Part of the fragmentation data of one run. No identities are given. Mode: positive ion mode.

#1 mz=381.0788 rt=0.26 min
m/z = 379.119, h = 1000; m/z = 203.050, h = 197; m/z = 196.876, h = 176; m/z = 217.068, h = 147; m/z = 381.084, h = 91; m/z = 112.895, h = 79; m/z = 317.149, h = 79; m/z = 216.117, h = 78; m/z = 176.081, h = 76; m/z = 169.985, h = 73;
m/z = 176.971, h = 72; m/z = 233.084, h = 70; m/z = 242.114, h = 70; m/z = 258.090, h = 70; m/z = 102.059, h = 62; m/z = 188.014, h = 62; m/z = 214.011, h = 61; m/z = 158.084, h = 60

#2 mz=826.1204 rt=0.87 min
m/z = 622.029, h = 1000; m/z = 188.069, h = 327; m/z = 623.031, h = 142; m/z = 205.094, h = 71; m/z = 206.096, h = 47; m/z = 146.061, h = 34

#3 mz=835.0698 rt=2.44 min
m/z = 214.047, h = 1000; m/z = 644.000, h = 166; m/z = 215.047, h = 123; m/z = 622.133, h = 80; m/z = 102.092, h = 72; m/z = 623.179, h = 72; m/z = 744.311, h = 71; m/z = 376.681, h = 69; m/z = 386.066, h = 69; m/z = 435.035, h = 69;
m/z = 705.754, h = 66; m/z = 633.662, h = 63; m/z = 480.151, h = 63; m/z = 200.023, h = 57; m/z = 654.675, h = 56; m/z = 440.209, h = 55; m/z = 600.315, h = 55; m/z = 402.018, h = 54

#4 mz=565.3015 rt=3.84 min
m/z = 344.174, h = 1000; m/z = 343.165, h = 739; m/z = 441.224, h = 402; m/z = 565.305, h = 380; m/z = 345.174, h = 228; m/z = 201.126, h = 125; m/z = 442.230, h = 121; m/z = 346.170, h = 115; m/z = 468.251, h = 108; m/z = 333.055, h = 92;
m/z = 469.258, h = 91; m/z = 319.083, h = 83; m/z = 116.071, h = 78; m/z = 372.160, h = 77; m/z = 257.133, h = 74; m/z = 172.037, h = 73; m/z = 228.140, h = 71; m/z = 440.216, h = 68

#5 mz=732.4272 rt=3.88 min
m/z = 298.176, h = 1000; m/z = 280.165, h = 758; m/z = 486.290, h = 502; m/z = 185.092, h = 406; m/z = 167.082, h = 402; m/z = 397.244, h = 315; m/z = 369.247, h = 301; m/z = 487.296, h = 234; m/z = 247.145, h = 218; m/z = 299.178, h = 196;
m/z = 270.181, h = 184; m/z = 526.309, h = 181; m/z = 281.167, h = 173; m/z = 527.295, h = 161; m/z = 370.257, h = 152; m/z = 202.120, h = 149; m/z = 302.209, h = 149; m/z = 732.429, h = 145

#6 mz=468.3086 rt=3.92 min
m/z = 156.076, h = 1000; m/z = 110.073, h = 677; m/z = 345.179, h = 446; m/z = 466.293, h = 240; m/z = 420.290, h = 143; m/z = 346.190, h = 127; m/z = 344.173, h = 112; m/z = 466.200, h = 97; m/z = 213.142, h = 92; m/z = 239.113, h = 88;
m/z = 203.108, h = 87; m/z = 167.092, h = 86; m/z = 300.108, h = 86; m/z = 423.156, h = 81; m/z = 144.100, h = 80; m/z = 109.066, h = 80; m/z = 238.160, h = 79; m/z = 180.116, h = 78

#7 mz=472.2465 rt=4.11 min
m/z = 180.102, h = 1000; m/z = 347.160, h = 145; m/z = 303.170, h = 126; m/z = 168.065, h = 115; m/z = 181.105, h = 92; m/z = 348.164, h = 37; m/z = 429.236, h = 35; m/z = 183.098, h = 35

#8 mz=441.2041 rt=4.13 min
m/z = 177.055, h = 1000; m/z = 145.027, h = 277; m/z = 178.057, h = 203; m/z = 439.256, h = 94; m/z = 265.161, h = 88; m/z = 146.033, h = 82; m/z = 84.080, h = 82; m/z = 175.113, h = 76; m/z = 237.136, h = 71; m/z = 439.308, h = 69;
m/z = 130.084, h = 67; m/z = 301.066, h = 67; m/z = 199.070, h = 64; m/z = 213.166, h = 64; m/z = 133.098, h = 61; m/z = 274.028, h = 61; m/z = 127.073, h = 60; m/z = 394.245, h = 60

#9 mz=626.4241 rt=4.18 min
m/z = 623.031, h = 1000; m/z = 624.035, h = 331; m/z = 626.426, h = 259; m/z = 541.013, h = 122; m/z = 216.135, h = 119; m/z = 513.339, h = 95; m/z = 298.213, h = 89; m/z = 442.300, h = 74; m/z = 185.127, h = 63; m/z = 311.208, h = 62;
m/z = 608.410, h = 60; m/z = 540.003, h = 54; m/z = 269.159, h = 54; m/z = 228.172, h = 51; m/z = 609.413, h = 51; m/z = 400.260, h = 46; m/z = 287.951, h = 44; m/z = 329.222, h = 44

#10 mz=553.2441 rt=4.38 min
m/z = 553.243, h = 1000; m/z = 184.075, h = 130; m/z = 511.227, h = 101; m/z = 535.232, h = 48; m/z = 551.366, h = 45; m/z = 452.213, h = 43; m/z = 204.099, h = 39; m/z = 197.125, h = 38; m/z = 512.236, h = 37; m/z = 535.342, h = 36;
m/z = 550.363, h = 34; m/z = 254.106, h = 34; m/z = 480.224, h = 32; m/z = 350.044, h = 32; m/z = 272.106, h = 31; m/z = 415.146, h = 31; m/z = 340.147, h = 31; m/z = 461.316, h = 31

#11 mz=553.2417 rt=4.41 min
m/z = 553.244, h = 1000; m/z = 551.367, h = 267; m/z = 184.067, h = 143; m/z = 187.074, h = 135; m/z = 160.091, h = 110; m/z = 321.150, h = 93; m/z = 399.231, h = 86; m/z = 511.229, h = 83; m/z = 402.283, h = 80; m/z = 140.068, h = 77;
m/z = 327.226, h = 76; m/z = 343.086, h = 74; m/z = 149.064, h = 73; m/z = 451.221, h = 73; m/z = 240.111, h = 72; m/z = 421.206, h = 72; m/z = 104.109, h = 71; m/z = 231.166, h = 70

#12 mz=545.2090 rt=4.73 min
m/z = 527.203, h = 1000; m/z = 447.241, h = 558; m/z = 393.212, h = 487; m/z = 429.236, h = 469; m/z = 542.313, h = 338; m/z = 545.204, h = 338; m/z = 411.227, h = 277; m/z = 543.329, h = 255; m/z = 409.178, h = 253; m/z = 528.204, h = 242;
m/z = 509.181, h = 240; m/z = 465.258, h = 220; m/z = 430.233, h = 171; m/z = 427.192, h = 119; m/z = 491.182, h = 116; m/z = 466.255, h = 103; m/z = 527.257, h = 103; m/z = 429.290, h = 97

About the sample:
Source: Mus musculus
Instrument: impact
Material: caecum tissue
Health: healthy
Extract: methanol-water (1:1)
Method: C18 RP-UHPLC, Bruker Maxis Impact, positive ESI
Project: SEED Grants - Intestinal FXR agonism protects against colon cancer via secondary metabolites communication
